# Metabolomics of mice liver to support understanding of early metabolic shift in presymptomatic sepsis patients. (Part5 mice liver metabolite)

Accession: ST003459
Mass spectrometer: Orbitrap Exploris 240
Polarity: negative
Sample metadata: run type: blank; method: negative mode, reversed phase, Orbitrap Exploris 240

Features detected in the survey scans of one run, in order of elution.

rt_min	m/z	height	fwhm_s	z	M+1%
10.01	333.865	2.5e4	5	-	-
10.02	104.929	4.6e4	125	-	-
10.02	550.800	4.2e4	24	-	-
10.02	176.949	3.9e4	16	-	-
10.02	162.934	3.9e4	11	-	-
10.02	147.935	3.5e4	9	-	-
10.02	624.804	3.4e4	6	-	-
10.02	454.135	3.4e4	8	-	-
10.02	181.907	2.9e4	9	-	-
10.02	365.884	2.7e4	9	-	-
10.03	203.074	3.9e4	25	-	-
10.03	147.942	3.9e4	11	-	-
10.03	224.909	3.7e4	36	-	-
10.03	452.923	3.7e4	11	-	-
10.03	238.859	2.9e4	9	-	-
10.03	142.929	2.8e4	7	-	-
10.04	390.098	8.2e4	3	-	-
10.04	380.070	4.6e4	3	-	-
10.04	299.096	4.5e4	3	-	-
10.04	318.070	4.0e4	3	-	-
10.04	141.936	3.2e4	27	-	-
10.04	184.890	3.1e4	23	-	-
10.04	130.984	2.8e4	7	-	-
10.05	341.076	7.5e4	3	-	-
10.05	366.090	4.7e4	3	-	-
10.05	342.824	4.1e4	14	-	-
10.05	450.842	3.4e4	3	-	-
10.05	165.895	3.3e4	5	-	-
10.05	488.779	3.3e4	4	-	-
10.05	464.803	3.1e4	3	-	-
10.05	130.939	3.1e4	21	-	-
10.05	657.717	2.8e4	11	-	-
10.05	248.922	2.7e4	5	-	-
10.06	417.849	4.2e4	9	-	-
10.06	236.920	3.2e4	6	-	-
10.06	318.872	2.6e4	5	-	-
10.06	105.017	2.3e4	6	-	-
10.07	233.890	3.9e4	22	-	-
10.07	210.916	3.0e4	4	-	-
10.07	191.937	2.8e4	13	-	-
10.08	173.876	4.8e4	44	-	-
10.08	218.952	3.6e4	18	-	-
10.08	355.849	3.2e4	4	-	-
10.08	422.152	2.5e4	5	-	-
10.10	342.854	4.4e4	131	-	-
10.10	209.919	4.0e4	3	-	-
10.10	117.000	3.3e4	23	-	-
10.10	518.831	3.0e4	7	-	-
10.10	744.784	2.9e4	8	-	-
10.10	159.947	2.5e4	6	-	-
10.10	630.764	2.3e4	8	-	-
10.10	583.810	2.3e4	7	-	-
10.11	346.864	4.5e4	40	-	-
10.11	216.870	3.6e4	20	-	-
10.11	259.872	3.6e4	15	-	-
10.11	202.929	3.3e4	4	-	-
10.11	215.862	2.8e4	55	-	-
10.11	147.939	2.8e4	3	-	-
10.12	451.808	4.7e4	116	-	-
10.12	544.819	4.1e4	73	-	-
10.12	160.893	3.9e4	117	-	-
10.12	260.902	3.5e4	14	-	-
10.12	414.851	3.2e4	4	-	-
10.12	244.884	3.0e4	20	-	-
10.12	324.846	2.7e4	5	-	-
10.12	204.897	2.6e4	8	-	-
10.13	673.742	4.8e4	73	-	-
10.13	89.941	4.6e4	30	-	-
10.13	483.792	3.5e4	8	-	-
10.13	190.924	3.1e4	10	-	-
10.13	220.945	3.0e4	7	-	-
10.13	187.873	2.3e4	7	-	-
10.14	624.707	3.6e4	11	-	-
10.14	325.907	3.3e4	13	-	-
10.14	553.876	2.8e4	5	-	-
10.14	309.174	2.5e4	8	-	-
10.15	309.857	4.4e4	13	-	-
10.15	336.879	2.6e4	7	-	-
10.16	349.903	4.3e4	74	-	-
10.16	756.741	3.6e4	9	-	-
10.16	189.940	2.6e4	7	-	-
10.17	212.921	5.9e4	14	-	-
10.17	271.874	5.8e4	21	-	-
10.17	155.897	4.3e4	42	-	-
10.17	500.784	4.0e4	11	-	-
10.17	266.896	3.6e4	22	-	-
10.17	237.959	3.6e4	7	-	-
10.17	292.883	3.6e4	11	-	-
10.17	157.863	3.5e4	7	-	-
10.17	561.865	3.3e4	7	-	-
10.17	251.914	3.3e4	9	-	-
10.17	404.954	3.1e4	12	-	-
10.17	236.879	3.1e4	4	-	-
10.18	556.816	9.1e4	10	-	-
10.18	406.862	7.4e4	7	-	-
10.18	235.827	6.8e4	15	-	-
10.18	225.799	6.0e4	7	-	-
10.18	350.858	6.0e4	9	-	-
10.18	297.864	4.9e4	11	-	-
10.18	186.934	4.1e4	48	-	-
